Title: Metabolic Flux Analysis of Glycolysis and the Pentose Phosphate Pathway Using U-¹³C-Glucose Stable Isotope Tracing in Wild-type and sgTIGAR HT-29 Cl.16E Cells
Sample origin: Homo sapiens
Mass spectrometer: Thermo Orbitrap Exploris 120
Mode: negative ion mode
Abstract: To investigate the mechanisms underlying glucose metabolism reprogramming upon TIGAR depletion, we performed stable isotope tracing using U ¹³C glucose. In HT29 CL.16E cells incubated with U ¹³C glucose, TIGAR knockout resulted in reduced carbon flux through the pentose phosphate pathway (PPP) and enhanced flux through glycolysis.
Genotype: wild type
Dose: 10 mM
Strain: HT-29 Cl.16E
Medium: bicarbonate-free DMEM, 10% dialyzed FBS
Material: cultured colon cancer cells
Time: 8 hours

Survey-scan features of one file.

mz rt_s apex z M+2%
111.009 374 1.9e6 - -
112.012 374 8.7e5 - -
216.018 374 2.8e5 - -
313.995 374 2.0e5 - -
135.051 374 1.6e6 - -
259.022 374 1.6e6 1 -
196.036 374 1.1e6 - -
716.039 374 3.0e5 - -
187.996 375 1.9e6 - -
412.911 375 3.4e5 - -
238.030 375 3.2e5 - -
711.023 375 2.8e5 1 -
735.239 375 2.3e5 - -
589.976 375 1.4e6 1 -
508.998 375 9.5e5 - -
517.474 375 4.4e5 2 -
345.009 375 3.0e5 - -
218.013 375 3.0e5 - -
597.008 375 2.9e5 - -
296.882 375 2.8e5 - -
724.201 375 2.7e5 - -
518.980 375 2.5e5 - -
809.954 375 2.3e5 1 69
727.212 375 2.2e5 - -
535.984 375 2.1e5 - -
312.464 375 2.1e5 - -
120.013 375 1.9e5 - -
510.002 375 1.6e6 - -
521.990 375 1.5e6 - -
266.982 375 1.2e6 2 -
236.023 375 1.0e6 1 6
203.087 375 8.4e5 - -
595.996 375 6.3e5 - -
797.961 375 4.9e5 2 -
427.026 375 4.8e5 1 26
783.965 375 4.6e5 2 -
466.002 375 4.3e5 - -
788.477 375 3.8e5 2 -
800.970 375 3.2e5 2 -
565.956 375 2.8e5 - -
396.917 375 2.7e5 - -
550.985 375 2.6e5 - -
239.033 375 2.4e5 - -
790.986 375 1.9e5 2 -
202.079 375 1.4e6 1 -
264.474 375 9.9e5 2 -
113.016 375 9.7e5 - -
136.054 375 9.3e5 - -
194.030 375 7.3e5 - -
786.473 375 6.7e5 2 -
520.985 375 6.4e5 2 -
265.482 375 5.6e5 - -
528.458 375 5.5e5 1 -
549.940 375 5.2e5 1 11
264.980 375 4.1e5 - -
545.968 375 3.5e5 - -
543.965 375 3.4e5 2 -
794.952 375 3.4e5 2 -
808.952 375 3.2e5 2 -
265.148 375 2.6e5 - -
434.049 375 2.5e5 - -
472.022 375 2.5e5 - -
314.972 375 1.9e5 - -
538.948 375 1.9e5 2 -
806.944 375 1.9e5 - -
614.978 376 1.0e6 1 17
202.026 376 9.8e5 1 8
591.993 376 7.1e5 - -
541.456 376 4.8e5 2 -
630.951 376 3.9e5 - -
137.057 376 3.3e5 - -
235.974 376 3.2e5 - -
260.861 376 2.6e5 - -
717.043 376 2.0e5 - -
522.491 376 1.8e6 2 -
217.003 376 1.7e6 1 -
111.009 376 1.6e6 - -
516.973 376 1.3e6 1 -
609.961 376 9.2e5 1 18
534.980 376 6.4e5 - -
554.957 376 5.8e5 1 24
394.901 376 5.1e5 - -
787.976 376 4.5e5 - -
797.459 376 4.4e5 - -
590.989 376 3.8e5 - -
471.019 376 3.7e5 - -
278.872 376 3.7e5 - -
411.915 376 3.5e5 - -
625.935 376 3.3e5 - -
597.000 376 3.2e5 1 -
789.983 376 2.9e5 2 -
570.972 376 2.9e5 1 -
612.941 376 2.6e5 - -
607.924 376 2.5e5 - -
1040.973 376 1.9e5 - -
307.480 376 1.9e5 - -
519.983 376 1.9e6 - -
87.009 376 3.2e5 - -
567.923 376 3.0e5 1 -
562.906 376 2.8e5 - -
858.438 376 1.9e5 - -
433.046 376 6.5e5 - -
515.018 376 5.2e5 - -
805.944 376 3.0e5 2 -
1039.970 377 2.0e5 - -
631.956 377 2.0e5 - -
817.439 377 1.9e5 - -
808.453 377 1.9e5 - -
113.015 377 9.9e5 - -
135.021 378 1.1e6 - -
116.026 378 3.7e5 - -
88.040 378 1.9e5 - -
195.033 378 1.7e6 - -
168.989 378 7.4e5 - -
173.009 378 3.6e5 - -
85.029 378 1.9e5 - -
532.987 378 1.3e6 - -
534.994 378 2.7e5 - -
197.040 379 5.3e5 - -
88.040 379 1.9e5 - -
114.019 379 5.8e5 - -
113.036 379 2.4e5 - -
129.019 379 1.9e5 - -
533.991 379 6.4e5 - -
527.970 379 1.3e6 1 -
254.991 379 1.1e6 1 -
113.016 379 1.1e6 - -
261.011 379 8.5e5 - -
342.080 379 2.7e5 - -
233.060 379 1.9e5 - -
229.047 380 1.6e6 1 23
247.057 380 7.0e5 1 20
196.895 380 5.8e5 - -
187.996 380 4.4e5 - -
549.953 380 3.6e5 - -
232.057 380 3.0e5 - -
175.016 380 3.2e5 - -
112.012 380 1.0e6 - -
115.022 380 5.4e5 - -
386.033 380 2.1e5 - -
195.033 381 1.7e6 - -
294.993 381 2.3e5 - -
194.030 381 8.3e5 - -
96.970 381 9.4e5 - -
197.040 381 5.7e5 1 -
196.036 381 1.3e6 - -
554.969 381 3.8e5 - -
229.952 381 2.7e5 - -
141.017 382 1.5e6 - -
135.021 382 1.2e6 - -
187.996 382 8.7e5 - -
115.022 382 5.5e5 - -
297.000 382 2.1e5 - -
303.083 382 9.8e5 1 28
168.989 382 7.1e5 - -
650.156 382 2.0e5 1 57
317.099 382 5.0e5 1 -
135.021 383 1.2e6 - -
236.988 383 3.2e5 1 -
115.022 383 5.1e5 - -
168.989 383 6.6e5 - -
88.988 383 3.0e5 - -
137.028 384 7.0e5 - -
261.073 384 1.9e6 1 13
141.017 384 1.7e6 - -
194.906 384 1.5e6 - -
135.021 384 1.4e6 - -
115.004 384 9.9e5 - -
354.061 384 9.1e5 1 4
356.068 384 2.8e5 1 -
134.895 384 4.3e5 - -
275.089 384 3.8e5 1 -
78.959 385 8.4e5 - -
271.057 385 7.4e5 1 -
289.068 385 2.5e5 - -
654.179 385 2.0e5 1 -
194.906 385 1.7e6 - -
134.895 385 4.5e5 - -
402.011 386 4.1e5 - -
652.172 386 3.1e5 1 -
610.090 386 3.1e5 1 -
616.110 386 4.6e5 1 20
407.028 386 2.9e5 1 -
112.052 386 6.3e5 - -
615.107 386 5.9e5 - -
137.028 386 5.5e5 - -
116.929 387 7.4e5 - -
272.883 387 2.7e5 - -
306.077 387 2.3e5 1 -
195.906 387 2.8e5 - -
168.043 388 2.9e5 - -
117.010 388 3.3e5 - -
282.958 388 2.2e5 - -
194.030 389 5.5e5 - -
625.037 389 3.9e5 - -
769.067 389 2.8e5 1 11
742.068 389 1.6e6 1 8
747.085 389 1.2e6 1 7
752.102 389 6.2e5 1 -
764.050 389 4.4e5 1 7
